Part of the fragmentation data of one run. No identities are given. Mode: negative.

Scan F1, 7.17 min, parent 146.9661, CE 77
45.9934:459;61.9884:9999;63.3756:101;120.7265:103

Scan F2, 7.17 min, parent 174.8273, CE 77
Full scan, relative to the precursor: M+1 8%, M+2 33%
41.2562:322;41.4108:300;57.2920:337;85.9761:350;106.8183:423;158.3954:379;161.6222:363;174.8287:9999

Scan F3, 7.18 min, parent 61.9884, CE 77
45.9935:607;61.9885:9999

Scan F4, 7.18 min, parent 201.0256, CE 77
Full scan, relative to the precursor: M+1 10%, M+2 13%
59.0139:9999;61.9884:180;119.0729:892;157.0357:630;201.0261:588

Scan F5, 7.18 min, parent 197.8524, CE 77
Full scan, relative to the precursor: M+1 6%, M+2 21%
45.9936:440;61.9885:9999;94.9971:266;144.1091:270;195.8690:268

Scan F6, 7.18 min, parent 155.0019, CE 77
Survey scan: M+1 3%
42.4984:9999;61.0108:8925;68.3246:8432;80.2293:7948

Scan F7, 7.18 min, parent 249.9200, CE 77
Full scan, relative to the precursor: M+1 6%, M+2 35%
79.9264:4582;114.0566:9999;162.9140:5053;199.2056:4799

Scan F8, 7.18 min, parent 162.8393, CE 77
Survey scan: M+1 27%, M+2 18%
44.3986:4511;46.8227:4963;49.5913:4785;53.6565:4751;70.5501:4580;87.5950:4714;95.6564:4458;97.1791:4419;120.0185:4780;162.8397:9999

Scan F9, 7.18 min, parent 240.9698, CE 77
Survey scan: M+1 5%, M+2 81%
56.8291:1099;59.0139:9999;62.6284:1139;79.7364:999;87.3669:1263;228.6849:1390

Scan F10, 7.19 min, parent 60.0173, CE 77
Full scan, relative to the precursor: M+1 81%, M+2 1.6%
60.0173:9999

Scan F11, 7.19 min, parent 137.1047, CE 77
94.9809:373;137.1047:9999

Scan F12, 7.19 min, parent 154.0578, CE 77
40.4732:616;47.9995:9999;99.6968:517

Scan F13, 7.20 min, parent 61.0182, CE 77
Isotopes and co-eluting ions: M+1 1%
47.9460:59;61.0181:9999

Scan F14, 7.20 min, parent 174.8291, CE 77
63.6211:258;99.0879:255;167.0328:263;174.8287:9999

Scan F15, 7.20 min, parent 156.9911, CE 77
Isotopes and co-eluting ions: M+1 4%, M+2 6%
45.2399:325;48.6068:326;59.0139:9999;131.7742:332;133.4574:332

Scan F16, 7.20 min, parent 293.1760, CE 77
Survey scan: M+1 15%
71.0141:626;80.0408:511;192.1164:1141;220.1470:5566;221.1548:9999;236.1061:6591

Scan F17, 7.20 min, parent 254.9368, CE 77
119.0731:9999;148.1878:1607;216.9630:1716;218.9597:2687;254.9376:3338

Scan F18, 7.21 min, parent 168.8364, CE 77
41.8172:111;43.0644:104;63.8832:158;69.8717:123;168.8365:9999

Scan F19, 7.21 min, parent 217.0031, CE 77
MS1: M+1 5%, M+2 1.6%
59.0139:9999;119.0736:734;174.9928:2871;217.0047:648

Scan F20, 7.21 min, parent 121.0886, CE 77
86.2235:109;107.9304:117;121.0887:9999

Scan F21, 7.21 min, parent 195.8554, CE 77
61.9885:9999;65.8864:384;114.0564:1608;186.8413:493

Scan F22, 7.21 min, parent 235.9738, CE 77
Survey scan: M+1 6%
59.0139:9999;173.4162:521

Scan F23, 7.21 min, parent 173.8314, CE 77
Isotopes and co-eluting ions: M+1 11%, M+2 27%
40.6930:2077;47.7768:1822;65.8301:1875;70.1958:1795;81.9800:1941;86.7236:1855;109.3082:2510;126.4892:2084;173.8316:9999

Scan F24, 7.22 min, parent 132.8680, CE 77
57.0346:404;59.0427:185;59.8892:187;66.9828:201;132.8681:9999

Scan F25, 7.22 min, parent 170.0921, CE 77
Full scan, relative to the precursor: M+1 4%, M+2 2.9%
45.4962:1660;72.0094:4772;89.8473:1792;153.0651:9999;170.0930:5800

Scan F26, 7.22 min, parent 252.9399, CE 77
74.0862:1642;119.0726:9999;159.1457:1957;216.9637:5908;252.9406:2457

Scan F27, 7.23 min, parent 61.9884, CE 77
45.9935:664;61.9885:9999

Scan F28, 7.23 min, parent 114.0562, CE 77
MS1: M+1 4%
68.0507:126;114.0563:9999

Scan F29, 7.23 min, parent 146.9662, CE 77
45.5701:125;45.9936:433;60.3586:119;61.9885:9999;94.7016:133;141.4169:157

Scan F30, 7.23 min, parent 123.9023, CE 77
123.9022:9999

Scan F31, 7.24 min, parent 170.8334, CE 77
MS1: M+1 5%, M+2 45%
74.9135:80;100.9480:71;127.0770:243;128.0981:91;170.8335:9999

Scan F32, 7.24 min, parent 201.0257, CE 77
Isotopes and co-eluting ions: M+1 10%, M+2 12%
59.0139:9999;61.9886:128;119.0727:863;157.0360:608;201.0255:538

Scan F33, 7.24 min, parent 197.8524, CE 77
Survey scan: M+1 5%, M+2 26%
45.9936:400;61.9884:9999;71.9462:284;71.9511:283;197.8521:295

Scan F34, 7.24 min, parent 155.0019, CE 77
59.4726:9999;61.5843:9115;76.7554:9931;80.3026:9701;103.3728:9320

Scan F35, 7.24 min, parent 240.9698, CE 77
59.0139:9999;62.0018:1079;164.1478:1205

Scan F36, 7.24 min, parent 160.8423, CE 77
51.2462:2104;72.5275:1782;98.2383:1889;160.8421:9999

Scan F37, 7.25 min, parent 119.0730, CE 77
72.0639:115;76.9701:151;89.0351:76;119.0730:9999

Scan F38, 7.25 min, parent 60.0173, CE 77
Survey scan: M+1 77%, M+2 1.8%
60.0173:9999

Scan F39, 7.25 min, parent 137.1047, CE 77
46.0095:344;76.0981:298;137.1048:9999

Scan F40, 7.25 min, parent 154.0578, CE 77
47.9995:9999;62.0692:521;67.9984:504;87.0473:571;146.8183:614

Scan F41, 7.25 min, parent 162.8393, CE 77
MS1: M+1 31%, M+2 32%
62.5486:1276;101.2196:1092;162.8394:9999

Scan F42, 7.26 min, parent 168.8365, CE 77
168.7990:104;168.8365:9999

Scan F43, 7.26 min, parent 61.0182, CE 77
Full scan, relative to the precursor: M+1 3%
61.0182:9999

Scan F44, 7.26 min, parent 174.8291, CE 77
41.4306:152;52.9876:148;61.6164:159;72.8849:153;74.6940:173;105.6828:150;134.5982:183;174.8286:9999

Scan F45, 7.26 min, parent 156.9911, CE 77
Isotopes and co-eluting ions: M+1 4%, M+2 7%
55.5855:337;59.0139:9999;75.9475:340;81.6636:377;98.2913:353;99.5334:363

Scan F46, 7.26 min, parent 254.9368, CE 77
80.8968:1724;119.0729:9999;192.1235:1641;216.9642:1604;218.9608:5246;254.9377:3325

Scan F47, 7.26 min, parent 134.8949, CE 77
99.9258:1489;134.8948:9999

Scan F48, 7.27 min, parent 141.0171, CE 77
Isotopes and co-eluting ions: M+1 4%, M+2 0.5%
59.0140:9999

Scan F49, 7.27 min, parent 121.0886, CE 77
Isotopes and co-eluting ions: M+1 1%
43.0075:116;69.0622:131;103.9432:145;121.0887:9999

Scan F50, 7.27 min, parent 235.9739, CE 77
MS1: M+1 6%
59.0140:9999;121.0251:623;144.0879:612

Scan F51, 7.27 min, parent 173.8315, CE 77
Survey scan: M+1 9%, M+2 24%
48.9458:1390;96.0517:1900;104.3227:1600;107.5546:1766;173.8309:9999

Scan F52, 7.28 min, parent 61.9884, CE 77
45.9935:705;61.9885:9999

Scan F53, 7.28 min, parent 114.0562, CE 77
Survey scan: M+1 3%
68.0506:134;114.0563:9999

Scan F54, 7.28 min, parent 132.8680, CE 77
41.9375:183;42.9297:179;132.8681:9999

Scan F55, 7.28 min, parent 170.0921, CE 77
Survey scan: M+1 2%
72.0092:6430;134.8661:9325;153.0658:9999;170.0928:6059

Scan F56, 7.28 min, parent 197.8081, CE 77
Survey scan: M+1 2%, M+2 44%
45.9936:132;61.9885:3581;71.0551:111;160.8424:3806;162.8394:9999;177.1663:129;197.8082:4460

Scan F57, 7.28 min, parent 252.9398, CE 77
87.9424:3180;100.0708:3494;119.0732:9999

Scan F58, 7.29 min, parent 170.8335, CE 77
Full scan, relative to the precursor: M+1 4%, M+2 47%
127.0769:151;170.8336:9999

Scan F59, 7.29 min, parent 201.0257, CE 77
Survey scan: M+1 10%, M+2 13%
59.0140:9999;119.0731:344;157.0359:707;201.0259:565

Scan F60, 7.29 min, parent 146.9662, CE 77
45.9936:372;49.8115:154;50.7059:157;60.7644:131;61.9885:9999;78.1819:153

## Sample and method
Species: Escherichia coli
Acquired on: Thermo Orbitrap Exploris 240
This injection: strain: clinical isolate; material: bacterial cell pellet; time: 2 h; treatment: untreated growth control; timepoint: 2h; sample source: E coli bacteria medium supernatant
Dataset: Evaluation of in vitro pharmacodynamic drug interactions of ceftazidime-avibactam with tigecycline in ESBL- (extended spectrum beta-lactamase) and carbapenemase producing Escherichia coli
